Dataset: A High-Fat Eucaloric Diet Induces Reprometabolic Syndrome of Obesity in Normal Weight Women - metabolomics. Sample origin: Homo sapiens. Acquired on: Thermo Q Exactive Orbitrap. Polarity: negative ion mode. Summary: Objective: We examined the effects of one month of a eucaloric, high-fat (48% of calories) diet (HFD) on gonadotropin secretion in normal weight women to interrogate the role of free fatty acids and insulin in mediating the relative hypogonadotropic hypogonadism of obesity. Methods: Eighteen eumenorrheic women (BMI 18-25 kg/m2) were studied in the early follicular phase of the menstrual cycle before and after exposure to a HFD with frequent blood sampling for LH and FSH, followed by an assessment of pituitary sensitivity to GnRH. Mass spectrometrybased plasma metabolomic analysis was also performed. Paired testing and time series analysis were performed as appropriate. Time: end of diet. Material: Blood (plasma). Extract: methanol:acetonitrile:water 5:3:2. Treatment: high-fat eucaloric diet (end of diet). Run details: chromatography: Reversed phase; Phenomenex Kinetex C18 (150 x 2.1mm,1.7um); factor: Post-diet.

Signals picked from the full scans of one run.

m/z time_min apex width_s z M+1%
235.974 0.60 1.6e5 1 - -
73.969 0.60 1.5e5 2 - -
172.946 0.60 1.5e5 2 - -
121.013 0.60 1.3e5 2 - -
202.987 0.60 1.3e5 1 - -
138.889 0.60 1.3e5 2 - -
143.070 0.60 1.2e5 3 - -
215.936 0.60 1.1e5 1 - -
142.050 0.60 1.1e5 3 - -
150.886 0.60 1.1e5 1 - -
128.045 0.60 9.2e4 2 - -
152.883 0.60 9.2e4 1 - -
164.046 0.60 8.5e4 4 - -
154.933 0.60 8.1e4 2 - -
130.040 0.60 7.9e4 2 - -
443.921 0.60 7.9e4 2 - -
236.971 0.60 7.7e4 1 - -
96.019 0.60 7.7e4 4 - -
152.937 0.60 7.6e4 3 - -
152.001 0.60 7.3e4 4 - -
84.019 0.60 7.0e4 4 - -
172.993 0.60 6.9e4 2 - -
127.039 0.60 6.7e4 2 - -
118.040 0.60 6.7e4 3 - -
97.003 0.60 6.5e4 6 - -
213.879 0.60 6.1e4 3 - -
189.087 0.60 5.5e4 2 - -
94.028 0.60 5.2e4 2 - -
221.958 0.60 5.0e4 1 - -
316.992 0.60 4.8e4 2 - -
113.071 0.60 4.6e4 2 - -
153.029 0.60 4.5e4 3 - -
80.024 0.60 3.6e4 2 - -
114.038 0.60 3.4e4 6 - -
181.050 0.60 4.4e5 1 - -
117.927 0.60 4.4e5 6 - -
135.970 0.60 4.2e5 1 - -
73.028 0.60 3.2e5 2 - -
177.033 0.60 2.7e5 1 - -
112.984 0.60 2.3e5 1 - -
260.024 0.60 2.2e5 1 - -
382.108 0.60 2.0e5 1 - -
181.036 0.60 2.0e5 1 - -
124.039 0.60 1.5e5 1 - -
143.045 0.60 1.3e5 8 - -
74.960 0.60 1.1e5 1 - -
112.987 0.60 1.0e5 1 - -
323.964 0.60 9.4e4 2 - -
105.959 0.60 7.8e4 1 - -
157.086 0.60 7.0e4 4 - -
119.024 0.60 6.7e4 4 - -
180.920 0.60 6.6e4 1 - -
383.987 0.60 5.8e4 1 - -
194.045 0.61 3.9e5 1 - -
255.088 0.61 3.8e5 1 1 11
321.966 0.61 2.7e5 2 - -
154.946 0.61 4.0e4 1 - -
172.957 0.61 3.4e5 2 - -
194.905 0.61 2.3e5 2 - -
95.979 0.61 1.3e5 3 - -
383.967 0.61 9.9e4 4 - -
150.022 0.61 9.8e4 1 - -
241.012 0.61 9.3e4 2 - -
100.984 0.61 8.4e4 1 - -
195.905 0.61 3.7e4 1 - -
244.998 0.62 7.4e4 2 - -
403.926 0.62 3.1e4 1 - -
230.992 0.62 2.5e4 3 - -
121.028 0.63 3.2e5 5 1 11
188.002 0.63 8.6e4 1 - -
181.965 0.63 7.6e4 2 - -
189.004 0.63 4.4e4 2 - -
234.872 0.63 1.8e4 1 - -
203.020 0.63 3.3e5 2 - -
167.043 0.63 2.7e5 3 - -
243.039 0.63 2.2e5 2 - -
205.017 0.63 1.1e5 1 - -
411.004 0.63 9.2e4 1 - -
79.956 0.63 6.3e4 2 - -
249.021 0.63 6.0e4 2 - -
274.141 0.63 5.7e4 3 - -
272.087 0.63 4.5e4 2 - -
182.986 0.63 4.1e4 2 - -
214.048 0.63 3.9e4 1 - -
302.147 0.63 3.6e4 1 - -
125.006 0.63 3.6e4 1 - -
432.059 0.64 4.2e5 2 1 15
313.113 0.64 3.7e5 2 - -
304.071 0.64 3.1e5 2 - -
146.058 0.64 2.7e5 2 - -
120.011 0.64 1.7e5 2 - -
292.059 0.64 1.1e5 1 - -
320.158 0.64 7.4e4 2 - -
265.021 0.64 6.9e4 3 - -
130.050 0.64 2.9e5 3 - -
323.110 0.64 2.3e5 2 - -
99.007 0.64 1.4e5 2 - -
213.049 0.64 1.2e5 3 - -
347.108 0.64 9.3e4 2 - -
300.076 0.64 7.4e4 2 - -
99.044 0.64 5.7e4 5 - -
272.066 0.64 4.0e4 2 - -
355.136 0.64 4.0e4 2 - -
461.086 0.64 3.8e4 2 - -
344.075 0.64 3.5e4 1 - -
210.065 0.64 3.4e4 2 - -
275.018 0.64 3.0e4 1 - -
488.035 0.64 2.7e4 2 - -
81.033 0.64 2.5e4 2 - -
278.982 0.65 4.5e5 2 1 8
269.088 0.65 3.9e5 2 - -
309.120 0.65 3.6e5 2 - -
159.029 0.65 3.4e5 2 - -
466.053 0.65 3.3e5 2 1 13
117.018 0.65 2.8e5 2 - -
223.046 0.65 2.6e5 2 - -
175.024 0.65 2.5e5 2 - -
125.023 0.65 2.5e5 2 - -
213.017 0.65 2.4e5 2 - -
95.012 0.65 2.4e5 2 - -
193.035 0.65 1.8e5 2 - -
141.018 0.65 1.5e5 2 - -
247.023 0.65 1.4e5 2 - -
237.061 0.65 1.3e5 2 - -
299.098 0.65 1.3e5 2 - -
83.012 0.65 1.1e5 2 - -
310.115 0.65 1.1e5 2 - -
222.062 0.65 1.1e5 2 - -
342.140 0.65 9.4e4 1 - -
226.057 0.65 8.5e4 2 - -
296.099 0.65 8.0e4 2 - -
200.053 0.65 7.9e4 3 - -
186.038 0.65 7.1e4 3 - -
316.117 0.65 6.6e4 2 - -
296.110 0.65 6.5e4 1 - -
217.047 0.65 6.4e4 2 - -
218.067 0.65 5.6e4 2 - -
97.028 0.65 5.4e4 2 - -
395.097 0.65 5.2e4 2 - -
156.027 0.65 4.6e4 2 - -
434.107 0.65 4.0e4 1 - -
287.086 0.65 3.9e4 2 - -
126.018 0.65 3.8e4 5 - -
405.048 0.65 3.7e4 3 - -
164.038 0.65 3.6e4 5 - -
76.003 0.65 2.9e4 4 - -
232.047 0.65 2.4e4 1 - -
102.055 0.66 3.3e5 2 - -
144.065 0.66 1.5e5 3 - -
151.060 0.66 1.1e5 2 - -
157.036 0.66 9.9e4 2 - -
357.104 0.66 9.6e4 2 - -
307.115 0.66 9.4e4 2 - -
282.120 0.66 9.1e4 1 - -
134.060 0.66 8.2e4 1 - -
261.059 0.66 7.8e4 2 - -
132.065 0.66 7.3e4 3 - -
201.038 0.66 6.7e4 5 - -
271.068 0.66 5.9e4 2 - -
107.034 0.66 5.3e4 2 - -
255.072 0.66 3.2e4 1 - -
296.992 0.66 3.0e4 1 - -
122.024 0.66 2.9e4 15 - -
367.106 0.66 4.3e5 2 1 14
220.119 0.66 4.1e5 2 1 12
206.103 0.66 3.6e5 2 1 9
306.167 0.66 1.9e5 1 - -
341.109 0.66 1.6e5 2 - -
340.162 0.66 1.4e5 2 - -
176.092 0.66 1.2e5 1 - -
366.109 0.66 1.0e5 2 - -
381.102 0.66 7.6e4 3 - -
162.076 0.66 7.1e4 2 - -
321.080 0.66 5.2e4 2 - -
242.052 0.66 4.1e4 2 - -
227.104 0.66 4.0e4 1 - -
144.029 0.66 3.7e4 5 - -
547.170 0.66 2.5e4 2 - -
142.050 0.67 1.3e5 2 - -
151.039 0.67 1.3e5 2 - -
196.074 0.67 1.0e5 3 - -
222.098 0.67 8.3e4 2 - -
161.893 0.67 7.4e4 54 - -
146.081 0.67 4.4e5 3 1 8
173.092 0.67 2.5e5 1 - -
151.025 0.67 2.1e5 1 - -
199.037 0.67 1.5e5 1 - -
134.027 0.67 1.2e5 1 - -
135.030 0.68 4.6e5 1 - -
197.067 0.68 2.0e5 1 - -
157.086 0.68 1.5e5 2 - -
137.023 0.68 1.4e5 1 - -
279.039 0.68 1.3e5 2 - -
328.108 0.68 1.3e5 1 - -
143.070 0.68 1.2e5 4 - -
117.067 0.68 8.7e4 1 - -
150.039 0.68 7.6e4 1 - -
145.086 0.68 7.5e4 1 - -
467.064 0.68 7.0e4 1 - -
198.075 0.68 6.6e4 2 - -
